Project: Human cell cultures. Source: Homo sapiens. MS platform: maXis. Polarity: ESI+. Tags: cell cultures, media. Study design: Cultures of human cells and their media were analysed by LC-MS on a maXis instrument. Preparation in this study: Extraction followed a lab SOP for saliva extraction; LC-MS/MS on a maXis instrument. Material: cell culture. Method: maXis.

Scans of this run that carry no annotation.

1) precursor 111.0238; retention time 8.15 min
<peaks>
106.016, 100
100.014, 13
</peaks>

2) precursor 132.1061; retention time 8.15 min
<peaks>
86.096, 100
100.020, 80
101.017, 75
111.023, 75
124.965, 73
132.104, 68
112.022, 65
118.962, 57
98.958, 52
</peaks>

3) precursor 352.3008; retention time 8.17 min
<peaks>
184.074, 100
239.231, 39
264.268, 30
239.130, 25
262.249, 21
81.074, 20
215.992, 15
209.074, 14
271.179, 14
330.836, 13
166.194, 4
</peaks>

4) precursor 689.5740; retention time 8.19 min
<peaks>
184.071, 100
369.344, 24
319.229, 19
687.568, 18
185.078, 12
335.209, 10
285.808, 9
369.408, 9
491.789, 9
402.807, 8
670.462, 8
389.176, 8
685.425, 8
296.125, 7
542.657, 7
384.350, 7
387.377, 6
355.245, 6
</peaks>

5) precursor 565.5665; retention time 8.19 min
<peaks>
310.308, 100
565.561, 61
282.273, 61
311.313, 35
309.341, 33
299.298, 32
283.283, 32
309.321, 31
184.885, 27
97.074, 24
242.147, 24
300.307, 24
130.962, 20
525.991, 20
563.448, 20
380.883, 18
281.300, 17
133.071, 17
</peaks>

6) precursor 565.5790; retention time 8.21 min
<peaks>
282.279, 100
310.313, 59
327.343, 30
281.299, 27
299.298, 25
329.336, 22
139.151, 21
398.868, 19
342.995, 17
360.968, 17
204.997, 14
311.316, 14
562.413, 14
283.282, 13
312.336, 12
425.345, 12
387.254, 12
303.847, 12
</peaks>

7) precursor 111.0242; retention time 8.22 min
<peaks>
97.009, 100
91.005, 82
106.017, 32
</peaks>

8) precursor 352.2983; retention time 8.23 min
<peaks>
264.273, 100
184.076, 93
191.148, 26
265.273, 25
295.136, 21
183.019, 20
329.890, 20
203.113, 20
204.849, 20
281.009, 20
154.086, 17
232.290, 17
125.000, 15
286.815, 15
160.040, 14
247.160, 11
185.078, 7
256.262, 5
</peaks>

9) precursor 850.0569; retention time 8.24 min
<peaks>
808.007, 100
184.074, 87
205.008, 38
284.998, 37
431.942, 34
850.061, 33
451.945, 32
830.600, 31
809.058, 31
834.601, 30
507.506, 30
544.423, 30
481.221, 29
808.989, 29
225.039, 27
560.267, 26
582.392, 26
168.043, 25
</peaks>

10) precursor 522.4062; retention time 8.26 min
<peaks>
522.401, 100
350.387, 18
163.008, 11
146.055, 11
190.903, 11
368.398, 11
441.203, 10
122.027, 10
351.384, 9
391.918, 9
507.683, 8
520.346, 8
299.057, 8
401.991, 5
504.384, 5
455.172, 5
220.954, 3
200.980, 1
</peaks>

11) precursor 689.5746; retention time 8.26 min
<peaks>
184.074, 100
687.554, 13
687.463, 11
305.124, 10
686.525, 10
319.229, 9
369.344, 9
338.343, 9
357.060, 8
371.358, 7
311.123, 7
647.575, 7
185.076, 7
527.269, 6
573.336, 6
186.074, 6
394.300, 6
521.236, 6
</peaks>

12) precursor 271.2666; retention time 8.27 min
<peaks>
271.268, 100
82.953, 27
159.148, 26
253.086, 11
265.987, 10
</peaks>

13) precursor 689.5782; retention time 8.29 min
<peaks>
184.074, 100
369.354, 14
373.105, 13
687.558, 9
462.177, 7
430.097, 6
373.132, 6
124.054, 6
209.006, 6
223.077, 5
262.124, 5
356.061, 5
445.117, 5
268.996, 5
370.361, 4
429.752, 4
285.004, 4
300.076, 4
</peaks>

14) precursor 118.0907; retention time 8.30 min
<peaks>
118.087, 100
118.123, 18
116.970, 13
</peaks>

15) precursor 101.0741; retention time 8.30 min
<peaks>
101.073, 100
</peaks>

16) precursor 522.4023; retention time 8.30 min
<peaks>
350.382, 100
99.120, 38
352.215, 32
351.408, 30
483.352, 28
503.314, 28
166.065, 26
369.383, 24
399.304, 23
162.904, 22
185.074, 21
189.171, 20
502.485, 19
367.130, 18
227.202, 17
436.125, 17
478.848, 17
465.793, 13
</peaks>

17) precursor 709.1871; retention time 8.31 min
<peaks>
707.162, 100
184.075, 54
706.533, 16
373.095, 14
281.053, 11
300.059, 10
707.528, 8
125.001, 8
374.099, 8
705.599, 6
357.110, 6
186.076, 6
707.284, 6
120.991, 6
541.015, 6
302.051, 6
363.015, 5
367.123, 5
</peaks>

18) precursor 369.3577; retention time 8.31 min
<peaks>
369.362, 100
303.834, 26
145.104, 22
200.155, 22
215.181, 22
266.116, 20
344.900, 20
225.157, 18
182.871, 17
243.216, 17
355.075, 13
157.100, 10
201.159, 4
</peaks>

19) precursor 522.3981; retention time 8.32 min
<peaks>
522.397, 100
350.381, 70
382.175, 29
520.488, 28
422.332, 21
184.067, 21
194.914, 20
326.961, 20
504.396, 19
205.092, 18
190.901, 17
448.231, 16
359.152, 16
295.152, 15
255.915, 15
351.374, 15
488.434, 15
369.399, 13
</peaks>

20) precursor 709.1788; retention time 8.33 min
<peaks>
184.072, 100
707.161, 62
185.075, 35
709.173, 28
706.461, 24
706.529, 23
705.589, 22
186.089, 20
668.231, 19
174.079, 18
346.202, 18
283.039, 17
707.544, 17
173.097, 16
705.547, 16
192.095, 15
228.023, 15
367.352, 14
</peaks>

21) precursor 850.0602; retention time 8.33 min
<peaks>
807.999, 100
184.074, 60
675.986, 26
834.594, 25
659.541, 24
355.081, 23
431.945, 21
225.040, 20
778.531, 20
120.079, 20
126.032, 20
847.521, 19
299.059, 19
503.690, 17
563.968, 17
761.337, 16
185.076, 16
194.013, 16
</peaks>

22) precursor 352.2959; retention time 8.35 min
<peaks>
184.073, 100
264.267, 89
265.276, 39
169.087, 34
343.788, 31
343.289, 29
184.034, 27
107.088, 24
177.166, 24
279.162, 23
239.242, 22
185.075, 22
193.015, 22
257.256, 22
324.984, 18
211.101, 16
331.292, 16
</peaks>

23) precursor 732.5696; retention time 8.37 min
<peaks>
184.076, 100
729.580, 29
730.603, 17
591.516, 10
197.050, 9
295.192, 8
166.017, 7
419.223, 7
554.505, 7
360.224, 7
730.543, 6
465.676, 6
560.450, 6
343.130, 6
530.473, 5
124.998, 5
572.527, 5
654.474, 5
</peaks>

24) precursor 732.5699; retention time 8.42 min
<peaks>
184.076, 100
730.598, 31
729.583, 24
190.907, 18
395.085, 17
725.549, 16
163.158, 14
299.198, 14
218.180, 13
189.171, 13
263.042, 12
544.555, 12
682.331, 12
425.209, 12
185.079, 11
271.047, 11
631.707, 11
517.267, 10
</peaks>

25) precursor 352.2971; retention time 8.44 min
<peaks>
184.074, 100
264.271, 31
160.043, 26
203.150, 17
174.048, 16
310.129, 11
182.078, 8
256.264, 7
328.187, 5
158.021, 3
267.166, 3
265.252, 3
</peaks>

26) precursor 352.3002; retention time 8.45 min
<peaks>
264.272, 100
184.072, 89
185.077, 36
81.073, 22
266.283, 20
200.065, 17
256.272, 17
104.110, 13
122.036, 13
343.287, 13
291.148, 12
265.274, 12
266.036, 6
185.959, 3
</peaks>

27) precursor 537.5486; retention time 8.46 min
<peaks>
282.280, 100
299.301, 17
104.106, 14
283.288, 13
379.180, 13
535.351, 13
535.411, 13
190.073, 13
205.194, 10
240.095, 9
439.226, 8
535.294, 8
409.322, 8
367.165, 7
483.448, 6
388.850, 6
503.754, 6
282.229, 5
</peaks>

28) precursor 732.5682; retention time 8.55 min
<peaks>
184.074, 100
730.610, 11
185.082, 10
729.609, 7
729.568, 7
137.138, 7
253.197, 7
385.342, 7
387.181, 6
631.414, 6
204.079, 6
211.128, 6
126.005, 6
110.070, 6
397.225, 6
199.115, 5
347.257, 5
306.816, 5
</peaks>

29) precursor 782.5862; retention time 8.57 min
<peaks>
184.073, 100
185.076, 10
155.068, 4
299.069, 4
190.904, 4
211.149, 4
370.343, 4
780.594, 4
559.538, 3
255.159, 3
371.112, 3
377.283, 3
559.470, 3
479.375, 3
341.186, 3
376.978, 3
641.488, 3
418.751, 3
</peaks>

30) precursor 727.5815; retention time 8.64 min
<peaks>
725.550, 100
359.222, 49
184.077, 42
542.489, 25
266.295, 23
231.996, 20
362.286, 19
384.350, 19
146.987, 19
191.913, 16
370.355, 15
666.472, 15
384.300, 15
216.185, 13
276.231, 13
360.230, 13
184.124, 13
667.477, 13
</peaks>

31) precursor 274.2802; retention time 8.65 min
<peaks>
274.276, 100
256.287, 24
250.003, 5
</peaks>

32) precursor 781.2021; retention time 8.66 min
<peaks>
184.074, 100
371.104, 55
372.106, 40
778.238, 36
299.054, 34
445.124, 33
373.097, 32
355.068, 31
223.065, 28
447.119, 27
266.996, 24
357.075, 22
356.068, 20
361.023, 19
448.111, 18
505.101, 17
446.114, 17
343.014, 14
</peaks>

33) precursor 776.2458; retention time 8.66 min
<peaks>
355.073, 100
371.101, 86
299.062, 83
445.118, 65
372.104, 64
359.032, 51
223.061, 46
429.088, 35
285.012, 32
356.069, 31
266.998, 28
373.096, 28
184.071, 26
225.052, 23
503.103, 23
357.061, 22
281.051, 21
430.088, 20
</peaks>

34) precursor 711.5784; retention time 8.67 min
<peaks>
184.076, 100
343.223, 96
369.349, 92
168.046, 50
186.048, 47
149.133, 42
400.718, 42
652.473, 40
534.950, 39
709.150, 37
365.319, 36
624.449, 36
708.183, 36
197.081, 34
709.588, 34
161.137, 33
344.225, 32
547.333, 30
</peaks>

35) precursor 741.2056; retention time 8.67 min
<peaks>
299.066, 100
503.107, 91
359.031, 82
429.093, 45
738.543, 41
370.359, 40
504.126, 38
431.090, 35
505.102, 30
327.959, 29
283.172, 29
355.081, 28
224.071, 26
375.079, 24
435.057, 23
215.074, 23
293.213, 23
373.203, 22
</peaks>

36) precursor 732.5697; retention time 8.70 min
<peaks>
184.074, 100
732.559, 68
729.586, 32
730.595, 24
360.231, 20
369.359, 19
281.210, 18
729.553, 17
86.099, 14
373.199, 14
681.253, 14
730.532, 14
337.264, 12
233.228, 12
601.501, 12
518.664, 12
367.213, 11
257.233, 10
</peaks>

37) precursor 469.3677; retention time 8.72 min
<peaks>
469.362, 100
295.897, 26
450.461, 24
283.103, 18
211.993, 17
385.315, 17
329.340, 13
172.985, 12
293.143, 11
321.211, 10
210.069, 10
281.168, 9
161.130, 6
</peaks>

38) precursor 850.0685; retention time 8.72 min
<peaks>
807.986, 100
808.016, 90
184.075, 80
847.618, 46
469.363, 40
371.115, 38
847.536, 36
383.339, 35
675.986, 34
680.581, 33
399.204, 30
547.634, 30
206.053, 29
683.439, 28
832.602, 28
771.253, 27
800.756, 27
523.036, 27
</peaks>

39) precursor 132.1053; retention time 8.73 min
<peaks>
132.103, 100
86.099, 65
100.507, 9
</peaks>

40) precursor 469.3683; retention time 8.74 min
<peaks>
469.367, 100
80.949, 13
251.104, 13
178.093, 10
320.854, 9
411.229, 8
467.448, 8
182.090, 7
334.341, 6
</peaks>

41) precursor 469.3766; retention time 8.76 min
<peaks>
137.094, 100
304.964, 84
340.101, 71
427.356, 52
424.183, 40
335.332, 38
330.181, 33
</peaks>

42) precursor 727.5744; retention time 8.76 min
<peaks>
727.565, 100
359.219, 73
725.563, 45
542.487, 31
184.076, 20
268.089, 11
313.284, 10
121.098, 10
495.273, 10
273.196, 9
215.183, 9
244.209, 9
687.581, 9
666.464, 9
493.255, 9
228.154, 8
611.341, 8
524.458, 8
</peaks>

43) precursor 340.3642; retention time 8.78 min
<peaks>
321.306, 100
338.356, 82
228.235, 64
280.067, 55
209.086, 54
289.128, 54
182.993, 51
233.158, 38
267.013, 32
257.793, 22
</peaks>

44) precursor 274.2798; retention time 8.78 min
<peaks>
274.278, 100
239.170, 22
256.263, 21
</peaks>

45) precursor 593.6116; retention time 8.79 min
<peaks>
310.312, 100
311.312, 33
327.337, 18
578.597, 10
338.356, 9
427.213, 8
207.046, 8
369.355, 8
369.427, 7
391.075, 7
251.091, 7
284.813, 7
347.292, 7
285.861, 6
295.896, 6
309.313, 6
546.355, 6
407.360, 5
</peaks>

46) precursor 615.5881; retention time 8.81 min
<peaks>
615.591, 100
245.117, 22
613.450, 18
249.119, 16
165.048, 15
190.900, 14
449.357, 14
104.980, 13
557.495, 11
281.230, 9
370.358, 9
386.348, 9
574.934, 9
586.176, 9
469.329, 8
614.011, 8
369.363, 7
613.498, 7
</peaks>

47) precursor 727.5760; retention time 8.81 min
<peaks>
725.554, 100
359.221, 81
542.495, 42
184.072, 39
666.476, 33
360.222, 33
146.985, 27
679.440, 25
667.484, 24
724.559, 21
361.235, 20
369.353, 20
259.884, 19
357.222, 19
285.107, 18
335.146, 18
233.172, 16
233.216, 16
</peaks>

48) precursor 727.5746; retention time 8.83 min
<peaks>
727.566, 100
725.559, 65
359.221, 37
542.480, 23
725.515, 22
666.503, 19
184.073, 19
543.491, 14
369.349, 12
203.970, 11
725.375, 10
161.136, 9
515.387, 9
281.146, 9
360.214, 9
520.514, 9
535.746, 9
338.276, 8
</peaks>

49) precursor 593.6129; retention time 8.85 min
<peaks>
310.310, 100
327.335, 30
311.312, 27
309.325, 24
328.335, 12
591.386, 11
210.158, 10
349.161, 9
591.871, 8
312.318, 7
323.165, 7
590.550, 7
259.165, 7
223.138, 7
370.341, 7
465.160, 6
325.250, 5
423.224, 5
</peaks>

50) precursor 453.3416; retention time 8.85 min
<peaks>
187.036, 100
188.039, 63
398.737, 40
395.267, 34
205.038, 32
451.471, 32
191.907, 30
285.823, 29
280.153, 25
284.164, 24
179.107, 23
282.824, 20
433.397, 20
253.930, 19
437.343, 18
451.391, 17
188.117, 12
</peaks>

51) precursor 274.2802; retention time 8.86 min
<peaks>
107.973, 100
254.237, 65
272.183, 49
106.082, 45
173.989, 42
111.084, 34
256.255, 28
235.873, 21
</peaks>

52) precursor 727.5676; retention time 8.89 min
<peaks>
727.565, 100
725.552, 55
359.217, 29
369.348, 25
360.219, 17
184.071, 15
666.484, 15
111.119, 12
593.565, 12
310.315, 11
371.345, 11
357.201, 9
234.932, 9
542.495, 8
725.619, 8
352.176, 8
371.368, 7
667.503, 6
</peaks>

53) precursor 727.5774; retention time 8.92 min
<peaks>
725.557, 100
542.473, 36
359.217, 35
370.356, 21
291.217, 17
478.334, 17
107.088, 17
203.184, 16
287.266, 16
725.827, 16
666.488, 15
312.161, 15
333.216, 15
358.776, 15
246.142, 15
687.566, 14
368.339, 13
667.480, 13
</peaks>

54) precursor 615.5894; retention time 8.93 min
<peaks>
245.116, 100
168.060, 68
451.112, 57
370.348, 56
580.550, 53
193.193, 53
273.912, 52
184.171, 47
612.409, 47
261.183, 44
613.516, 41
343.765, 39
268.974, 37
369.364, 34
572.155, 34
613.451, 34
387.906, 33
385.335, 32
</peaks>

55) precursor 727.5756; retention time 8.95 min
<peaks>
359.219, 100
725.556, 59
184.073, 31
360.217, 27
369.348, 27
667.490, 25
542.445, 20
542.485, 19
725.464, 18
543.492, 18
666.507, 18
285.812, 14
361.174, 14
133.104, 14
301.129, 14
393.017, 14
725.028, 14
188.921, 14
</peaks>

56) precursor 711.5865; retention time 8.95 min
<peaks>
343.222, 100
342.214, 30
341.208, 28
151.114, 19
709.558, 17
709.462, 16
199.146, 16
709.520, 16
231.117, 15
234.235, 15
193.154, 14
245.079, 14
373.182, 14
345.250, 13
495.792, 13
260.861, 12
296.233, 12
337.229, 11
</peaks>

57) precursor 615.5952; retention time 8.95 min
<peaks>
613.452, 100
299.070, 65
147.120, 53
369.344, 47
383.020, 46
429.253, 45
383.340, 44
216.002, 42
188.118, 42
264.976, 41
101.075, 40
535.766, 40
384.237, 38
578.072, 38
473.308, 37
577.505, 35
377.283, 35
279.952, 33
</peaks>

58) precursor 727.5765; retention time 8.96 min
<peaks>
359.220, 100
725.553, 52
666.477, 30
542.498, 22
213.151, 20
168.050, 19
87.111, 17
360.215, 15
488.669, 13
687.569, 13
227.126, 13
183.102, 12
290.839, 12
216.003, 12
184.078, 12
295.882, 11
321.240, 11
490.699, 11
</peaks>

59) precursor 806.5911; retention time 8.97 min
<peaks>
184.074, 100
369.371, 13
621.481, 10
183.993, 8
281.168, 8
185.071, 7
804.544, 7
804.605, 7
124.995, 7
548.330, 6
526.815, 6
587.392, 6
439.197, 6
580.382, 6
766.003, 6
655.098, 6
424.334, 6
623.520, 6
</peaks>

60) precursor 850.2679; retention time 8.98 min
<peaks>
355.070, 100
371.102, 88
445.119, 48
299.062, 45
808.004, 40
225.047, 34
359.033, 32
223.061, 26
357.075, 23
281.051, 21
816.226, 21
372.105, 19
429.095, 18
446.109, 18
184.075, 17
341.012, 16
850.261, 15
297.080, 14
</peaks>

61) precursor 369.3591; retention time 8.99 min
<peaks>
369.359, 100
367.171, 99
121.096, 73
161.132, 64
135.119, 61
176.151, 60
229.199, 58
255.204, 58
159.118, 50
257.221, 50
266.988, 50
165.091, 48
187.110, 46
181.119, 45
309.173, 45
190.173, 42
367.350, 41
195.970, 40
</peaks>

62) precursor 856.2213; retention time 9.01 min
<peaks>
357.066, 100
355.080, 65
372.110, 49
270.001, 46
341.021, 44
373.114, 39
300.077, 38
853.248, 36
227.039, 35
447.413, 33
268.006, 32
305.983, 29
185.125, 27
299.066, 27
353.145, 26
429.094, 26
358.064, 25
852.220, 24
</peaks>

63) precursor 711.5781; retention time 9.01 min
<peaks>
711.578, 100
343.237, 50
709.552, 44
341.213, 32
255.149, 20
80.948, 17
344.228, 17
341.156, 17
233.082, 16
81.070, 15
179.100, 14
246.832, 14
342.124, 14
369.335, 14
345.228, 14
175.149, 12
451.749, 12
307.109, 12
</peaks>

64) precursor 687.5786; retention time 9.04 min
<peaks>
319.224, 100
370.362, 76
184.072, 72
685.554, 70
369.350, 61
320.218, 47
614.521, 43
93.071, 41
317.204, 37
203.181, 33
323.184, 33
471.259, 33
684.273, 31
385.334, 30
247.240, 29
259.255, 29
253.043, 26
302.216, 26
</peaks>

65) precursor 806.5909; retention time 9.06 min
<peaks>
184.074, 100
637.395, 7
305.108, 6
312.009, 5
247.260, 5
185.082, 5
343.223, 4
307.153, 4
231.022, 4
502.491, 4
126.070, 4
621.492, 4
731.601, 4
339.289, 3
641.432, 3
804.614, 3
804.542, 3
637.479, 3
</peaks>

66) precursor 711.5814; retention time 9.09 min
<peaks>
709.558, 100
341.213, 85
343.223, 45
327.261, 24
481.205, 22
437.002, 22
459.159, 21
369.351, 20
109.073, 20
235.134, 19
709.158, 19
149.139, 19
709.492, 17
139.107, 16
168.038, 16
565.559, 15
495.273, 14
203.053, 14
</peaks>

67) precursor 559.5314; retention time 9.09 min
<peaks>
559.523, 100
445.010, 23
389.109, 18
475.239, 18
288.998, 18
277.142, 16
208.037, 15
207.208, 14
557.874, 13
217.007, 13
225.117, 13
427.303, 13
343.771, 12
501.481, 12
557.250, 12
489.359, 11
334.058, 7
379.142, 5
</peaks>

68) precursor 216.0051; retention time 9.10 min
<peaks>
176.740, 100
</peaks>

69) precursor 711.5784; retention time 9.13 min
<peaks>
711.571, 100
709.555, 85
341.206, 24
245.144, 13
414.949, 12
384.334, 12
287.274, 10
377.128, 10
111.078, 10
342.198, 10
101.071, 9
325.281, 8
343.193, 8
538.603, 8
264.267, 8
168.037, 7
443.971, 7
542.434, 7
</peaks>

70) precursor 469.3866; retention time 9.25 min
<peaks>
451.466, 100
295.914, 99
293.903, 94
224.128, 87
414.809, 83
303.122, 80
388.943, 80
341.184, 79
215.996, 77
393.306, 71
309.171, 70
374.151, 61
385.175, 57
296.998, 56
287.172, 36
</peaks>

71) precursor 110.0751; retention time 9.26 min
<peaks>
108.516, 100
</peaks>

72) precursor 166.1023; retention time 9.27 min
<peaks>
166.099, 100
120.084, 11
</peaks>

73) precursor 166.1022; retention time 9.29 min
<peaks>
166.099, 100
124.089, 43
149.073, 20
121.086, 19
150.086, 3
</peaks>

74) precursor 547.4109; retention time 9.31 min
<peaks>
305.139, 100
193.016, 51
323.152, 25
306.135, 19
235.121, 11
113.133, 11
211.022, 9
324.160, 9
181.044, 7
102.077, 7
319.221, 6
490.317, 6
307.147, 5
306.103, 5
296.339, 5
545.366, 5
462.395, 4
347.171, 4
</peaks>
